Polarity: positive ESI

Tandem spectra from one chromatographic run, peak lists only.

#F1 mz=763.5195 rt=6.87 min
284.266 0.8
721.257 0.9
722.270 0.6
739.262 1.8
740.264 0.6
760.476 0.9
761.502 0.6
763.519 100.0

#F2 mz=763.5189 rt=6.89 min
721.261 2.5
739.280 3.0
763.517 100.0

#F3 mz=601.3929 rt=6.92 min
137.060 5.2
284.820 6.1
543.393 7.4
558.013 7.3
601.391 100.0

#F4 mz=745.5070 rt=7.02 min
745.507 100.0

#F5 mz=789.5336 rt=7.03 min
184.076 4.3
284.816 6.3
326.168 6.7
789.535 100.0

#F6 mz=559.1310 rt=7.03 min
227.049 1.6
269.002 1.7
287.005 1.8
301.056 3.2
301.209 3.8
357.073 4.1
559.131 100.0

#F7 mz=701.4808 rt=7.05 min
311.296 1.8
312.298 0.9
701.480 100.0

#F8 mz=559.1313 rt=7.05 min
225.061 5.3
301.215 5.7
357.071 7.8
375.197 4.5
559.133 100.0

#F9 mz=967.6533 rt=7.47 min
967.656 100.0

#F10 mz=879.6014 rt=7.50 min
254.999 0.6
312.304 0.7
877.585 6.8
879.601 100.0

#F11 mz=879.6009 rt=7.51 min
312.304 0.6
877.484 0.5
877.587 6.9
879.600 100.0

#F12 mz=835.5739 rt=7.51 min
833.552 0.8
835.575 100.0

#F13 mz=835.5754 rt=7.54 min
833.560 3.8
835.575 100.0

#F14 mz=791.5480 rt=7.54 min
311.294 0.8
791.549 100.0

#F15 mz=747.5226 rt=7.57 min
747.522 100.0

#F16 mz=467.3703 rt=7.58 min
80.950 4.1
467.371 100.0

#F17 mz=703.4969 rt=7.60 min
703.380 0.6
703.496 100.0

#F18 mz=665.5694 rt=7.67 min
121.014 4.1
137.009 3.0
153.003 3.0
155.017 2.1
166.090 0.8
171.014 2.8
283.265 6.0
284.267 1.2
311.296 10.1
312.301 3.5
373.291 0.8
391.305 2.2
439.205 1.5
440.205 0.7
495.264 4.5
496.268 1.1
551.326 1.8
552.333 1.0
590.453 0.7
607.397 1.4
608.394 0.8
643.591 1.1
644.592 1.0
662.437 1.1
662.491 0.9
663.423 1.7
663.504 1.4
665.569 100.0

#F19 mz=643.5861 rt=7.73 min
121.014 100.0
122.016 9.2
123.010 8.8
137.009 76.5
138.010 11.8
138.989 4.8
139.007 5.3
153.003 66.0
154.003 10.9
155.019 15.2
171.013 48.9
172.013 10.4
173.016 4.4
283.261 7.9
373.296 25.8
374.296 5.8
389.293 9.6
391.305 92.9
392.309 23.0
393.304 13.6
407.302 12.9
408.305 5.9
625.576 14.5
626.585 8.1
641.457 7.3
643.588 53.3

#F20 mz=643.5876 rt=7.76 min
121.014 87.2
122.013 20.0
123.011 8.7
137.008 77.9
138.010 11.3
139.008 7.2
153.004 50.1
154.005 7.2
155.020 28.3
156.020 5.6
171.015 38.3
172.015 7.9
189.032 4.9
373.294 20.5
374.299 14.8
375.302 5.5
391.306 100.0
392.312 44.2
393.310 12.2
625.580 16.1
641.466 9.8
643.586 60.9

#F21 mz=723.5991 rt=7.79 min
495.275 4.7
551.329 5.1
552.336 3.7
607.380 5.5
685.434 100.0
686.433 32.6
687.439 10.2
723.602 44.7

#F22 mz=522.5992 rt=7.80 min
111.046 3.1
519.258 10.4
520.262 9.2
522.598 100.0

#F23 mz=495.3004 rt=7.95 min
235.131 4.8
441.216 9.3
495.299 100.0

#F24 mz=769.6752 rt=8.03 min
164.987 10.1
165.985 4.3
179.001 23.6
180.004 7.6
180.984 10.1
194.997 18.3
195.998 4.7
196.974 4.2
197.012 23.5
198.991 7.6
210.992 18.4
213.007 19.2
214.991 7.7
215.984 5.4
229.002 21.4
253.101 4.3
263.097 3.5
267.099 6.7
281.107 5.4
283.084 3.7
297.097 3.3
431.283 3.5
435.280 11.0
436.278 5.5
449.291 5.9
601.463 3.3
767.511 4.0
769.674 100.0

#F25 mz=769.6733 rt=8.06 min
164.986 8.1
165.984 3.6
179.001 30.9
179.997 5.0
180.980 9.8
182.996 4.7
194.995 19.0
197.012 15.9
198.990 5.7
210.991 7.6
213.006 19.2
214.986 9.0
215.986 4.6
229.002 12.7
230.001 5.1
230.992 3.2
249.074 5.6
267.087 4.2
281.103 4.5
283.088 3.5
297.105 5.0
417.267 4.3
435.277 11.0
436.282 4.8
437.277 4.2
449.299 4.3
450.303 4.5
769.674 100.0

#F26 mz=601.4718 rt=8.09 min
179.003 6.8
194.992 5.4
196.976 4.7
197.013 3.8
213.008 5.7
558.019 4.4
598.461 3.8
601.468 100.0

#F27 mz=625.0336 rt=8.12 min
331.955 1.1
393.972 2.2
413.977 1.5
415.973 1.5
455.988 2.0
475.993 2.4
477.990 4.0
540.006 10.9
541.009 1.5
558.016 3.5
622.029 100.0
623.033 17.7

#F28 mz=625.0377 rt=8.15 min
331.955 1.3
351.960 1.0
393.971 2.5
413.977 1.7
415.973 1.5
455.987 2.1
475.994 2.5
477.990 4.2
540.006 11.6
541.008 1.6
558.017 3.8
622.029 100.0
623.031 17.9

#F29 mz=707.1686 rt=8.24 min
223.065 3.1
224.064 1.3
225.056 1.4
281.050 2.9
285.009 2.1
297.083 1.0
299.061 2.1
301.068 1.4
341.017 1.1
343.014 2.4
355.071 4.4
356.068 2.9
357.069 6.4
358.068 1.7
359.028 2.7
360.031 1.3
361.042 1.4
371.097 1.4
372.103 1.7
373.098 3.2
379.312 1.0
431.099 1.3
691.593 2.0
705.524 1.9
707.167 100.0

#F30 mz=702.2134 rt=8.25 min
73.047 7.1
149.045 10.1
207.032 5.7
223.064 33.8
224.065 8.0
225.043 13.7
267.000 21.1
281.052 22.1
282.053 5.4
285.009 16.8
286.013 6.3
297.082 8.2
299.063 32.1
300.062 8.6
341.020 26.9
342.021 5.3
355.070 100.0
356.070 32.2
357.068 19.2
359.028 33.6
360.030 8.1
361.028 5.1
371.099 25.3
372.101 10.2
373.096 5.5
429.089 19.1
430.090 8.2
445.122 7.3

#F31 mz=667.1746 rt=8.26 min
73.047 21.4
121.013 49.8
137.008 60.8
147.066 22.4
149.043 16.7
153.003 38.2
171.014 36.9
225.044 15.5
239.095 23.6
281.051 18.1
283.264 18.3
285.009 23.9
311.294 50.4
312.298 17.5
341.018 71.2
342.019 18.5
355.069 32.9
359.031 100.0
360.027 34.4
361.027 24.5
373.299 17.5
391.307 52.9
429.086 44.1
430.088 16.0
496.267 14.3
552.337 13.6
643.589 28.1
644.598 14.3

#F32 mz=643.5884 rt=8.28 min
121.014 94.4
122.014 21.0
122.993 4.7
123.009 6.8
137.009 88.8
138.009 10.5
139.002 9.7
153.003 60.8
154.001 11.8
155.019 12.6
171.014 64.2
172.014 16.0
311.296 5.5
373.298 21.4
374.294 14.9
391.308 100.0
392.307 21.0
393.309 16.7
407.300 5.5
625.573 18.2
641.465 7.1
643.584 61.6

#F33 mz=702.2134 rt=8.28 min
149.044 11.6
223.065 36.2
224.061 8.2
225.048 13.1
266.999 13.6
281.051 22.1
285.009 21.1
297.079 18.5
299.063 31.9
300.068 9.4
301.058 7.7
311.292 6.9
312.299 9.8
341.019 31.7
342.018 10.5
343.019 9.7
355.070 100.0
356.069 37.4
357.068 14.9
359.028 30.8
360.029 14.1
371.101 25.0
372.100 11.6
373.099 7.5
429.089 35.9
431.087 8.1
445.121 10.7
699.600 10.5

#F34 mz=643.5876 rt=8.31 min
121.013 100.0
122.014 8.3
123.010 8.7
137.009 84.5
138.009 16.3
139.007 6.4
139.026 3.2
153.003 53.1
154.004 10.6
155.020 35.2
156.018 6.4
171.015 70.8
172.016 5.1
173.012 4.4
283.263 3.9
373.295 19.5
374.300 7.5
391.306 92.8
392.308 16.9
393.301 7.5
407.302 12.2
625.572 8.1
626.582 5.1
640.614 3.2
641.455 7.2
643.589 37.3

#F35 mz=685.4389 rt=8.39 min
137.008 17.0
183.140 4.2
283.263 12.7
297.277 8.0
311.298 15.2
341.016 6.4
355.077 9.5
359.036 5.3
391.306 5.8
429.085 5.0
643.584 11.4
644.589 4.4
682.584 14.8
682.635 10.1
683.432 6.2
683.514 5.3
683.605 5.9
685.436 100.0

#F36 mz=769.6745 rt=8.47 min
164.982 8.3
179.000 32.1
180.002 6.9
180.981 13.1
194.996 20.0
196.000 6.4
197.011 14.5
198.012 5.3
198.992 5.9
210.991 7.8
213.006 14.4
214.009 3.9
214.993 6.3
229.003 17.8
247.010 4.3
249.082 6.2
263.097 4.2
267.091 3.6
281.107 6.4
282.111 2.4
283.085 3.2
297.106 3.3
417.270 3.6
435.280 7.2
436.277 6.4
437.271 2.3
449.288 4.3
769.675 100.0

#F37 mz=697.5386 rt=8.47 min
179.001 3.0
193.018 5.6
223.068 4.4
225.042 2.8
227.022 2.7
299.061 3.6
311.296 100.0
312.297 25.5
313.305 3.8
321.242 14.3
323.257 19.3
324.257 2.4
355.072 6.6
359.026 2.4
397.270 13.8
429.088 2.6
694.454 2.7
694.504 2.4
695.523 26.0
697.534 63.0

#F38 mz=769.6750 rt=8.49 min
164.985 13.8
166.985 3.1
179.001 39.1
180.000 4.4
180.981 12.8
194.996 32.9
195.996 5.6
196.977 5.9
197.011 24.7
198.012 3.6
198.993 10.0
210.991 15.7
213.006 18.8
214.989 6.4
229.001 18.6
230.002 4.0
231.007 3.2
247.017 3.5
249.080 3.3
263.092 3.1
265.075 3.5
267.090 5.1
281.104 10.3
283.088 3.3
417.262 3.9
435.282 8.3
449.290 4.8
769.672 100.0

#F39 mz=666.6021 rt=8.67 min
121.014 100.0
122.013 10.3
137.009 68.1
153.004 63.7
155.018 21.8
171.014 78.5
283.264 21.4
299.058 8.3
311.294 54.4
312.298 13.5
359.030 11.9
373.297 29.7
374.296 13.5
383.141 8.9
391.307 81.9
392.307 35.1
393.302 11.0
407.298 8.5
439.202 9.6
495.268 25.0
496.273 16.5
551.327 18.5
607.391 17.1
625.574 11.2
643.584 57.6
644.589 22.9
645.582 13.4
663.454 19.7

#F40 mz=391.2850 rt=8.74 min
134.096 100.0
137.011 44.8
149.024 43.2
153.002 60.0
169.033 27.9
171.017 27.3
179.069 25.4
195.064 25.1
207.032 57.8
225.044 32.4
248.990 34.9
252.982 24.8
263.002 24.1
264.988 25.7
322.253 39.4

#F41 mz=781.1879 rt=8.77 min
149.047 2.6
223.065 4.2
224.063 3.1
225.059 2.5
267.002 3.6
281.053 4.3
283.050 2.8
285.010 2.5
286.010 2.0
299.060 5.1
300.063 3.5
301.058 4.5
341.018 2.0
342.016 2.0
343.013 2.0
355.071 12.6
356.072 9.2
357.069 10.7
358.068 3.6
359.027 3.6
361.027 4.3
371.101 3.0
372.104 3.6
373.098 4.2
429.091 2.3
430.091 2.6
431.089 2.3
781.186 100.0

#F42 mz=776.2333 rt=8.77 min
149.045 8.8
167.056 5.7
223.065 32.1
224.066 6.9
225.045 9.0
267.000 12.8
281.051 25.9
285.011 18.5
297.084 11.9
299.063 37.8
300.063 8.4
301.059 5.8
341.018 21.3
342.021 7.9
343.013 5.4
355.070 100.0
356.072 37.6
357.067 25.2
359.029 28.4
360.031 6.9
361.026 7.3
371.101 43.7
372.103 13.4
373.095 10.5
429.091 30.1
430.090 9.5
431.086 5.7
445.120 8.9

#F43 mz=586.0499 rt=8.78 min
209.079 7.3
282.281 4.8
308.298 5.6
393.973 12.3
413.972 5.5
455.987 13.5
475.187 4.8
475.993 10.4
531.243 6.3
558.016 100.0
559.014 14.1
586.046 35.6

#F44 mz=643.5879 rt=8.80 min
121.014 87.4
122.014 8.7
123.011 10.3
137.009 100.0
138.009 7.7
139.004 6.7
153.004 71.9
154.003 13.6
155.018 25.7
171.014 52.1
172.015 8.3
173.011 7.0
311.294 10.7
313.309 4.9
373.295 30.3
374.296 4.9
389.296 5.8
391.307 78.0
392.308 19.3
393.314 7.2
408.304 4.9
479.244 5.2
535.301 6.1
591.359 4.7
601.499 7.5
625.582 9.0
626.579 5.1
643.586 62.7

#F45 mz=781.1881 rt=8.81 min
179.002 3.1
194.996 5.0
210.987 2.9
213.009 2.3
223.064 2.3
225.042 2.9
229.002 2.2
281.054 4.8
283.053 3.4
285.013 7.9
286.010 2.4
287.008 3.2
299.062 7.0
300.062 3.8
301.071 4.0
342.015 3.2
343.016 2.3
355.071 17.8
356.069 14.7
357.070 9.1
358.069 4.7
359.029 6.4
360.028 4.5
361.023 2.7
371.096 4.2
373.100 4.6
665.571 2.3
781.188 100.0

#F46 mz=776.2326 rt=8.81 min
73.047 8.2
149.045 10.0
180.999 9.1
223.064 37.5
224.064 9.7
225.045 7.7
267.002 9.1
281.051 29.1
282.051 7.6
285.010 33.3
297.083 9.2
299.063 41.8
301.062 7.7
341.018 24.4
355.069 100.0
356.072 46.4
357.072 24.5
359.028 39.5
360.029 15.9
361.034 8.3
371.100 32.1
372.104 14.2
373.094 16.9
429.088 27.2
430.088 18.0
445.117 8.2
772.672 17.8
773.678 13.3

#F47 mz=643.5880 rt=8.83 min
121.014 87.8
122.015 14.6
123.013 5.3
123.044 3.6
137.008 92.5
138.009 9.6
139.024 6.8
153.004 38.6
154.002 7.8
155.021 17.1
171.015 45.3
172.015 5.7
173.014 5.6
311.300 4.0
353.243 4.0
355.070 4.5
373.295 22.9
374.300 3.7
391.306 100.0
392.309 42.6
393.308 11.0
407.300 4.9
601.511 5.9
625.569 16.1
626.578 7.6
627.578 5.5
641.462 3.8
643.587 62.2

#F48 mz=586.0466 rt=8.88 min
124.111 4.8
237.110 6.3
282.281 4.6
413.977 7.8
455.988 4.9
475.998 10.3
494.018 5.4
540.001 6.4
558.017 100.0
559.022 11.8
583.463 4.9
584.455 5.2
586.046 45.4

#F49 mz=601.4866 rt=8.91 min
164.988 34.8
165.984 9.4
179.000 60.2
180.000 24.0
180.980 20.2
194.996 64.5
195.998 6.8
196.975 11.5
197.012 41.1
198.011 9.5
198.992 24.3
210.991 25.3
211.992 8.2
213.006 47.5
214.006 7.5
214.987 12.6
229.000 31.4
229.999 6.6
231.003 12.7
249.078 14.7
263.098 13.4
267.090 15.2
281.101 14.7
283.094 10.3
435.273 8.7
558.016 7.3
599.502 9.0
601.488 100.0

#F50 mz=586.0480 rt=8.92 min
109.101 7.2
351.964 7.5
393.970 6.9
411.982 9.9
455.991 9.5
475.994 17.7
558.016 100.0
559.023 17.9
584.306 4.9
586.052 44.0

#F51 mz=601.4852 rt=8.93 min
164.985 33.9
165.989 9.1
179.001 62.8
180.000 16.9
180.980 16.7
194.996 46.3
195.994 6.0
196.977 9.6
197.012 51.5
198.011 8.3
198.992 21.1
210.990 19.9
213.005 41.8
214.006 6.7
214.990 18.9
229.003 21.4
231.003 6.4
249.080 13.1
263.097 11.6
265.076 7.3
266.077 7.1
267.089 18.1
268.090 8.4
281.105 7.3
283.085 7.0
351.181 6.4
558.022 13.6
601.487 100.0
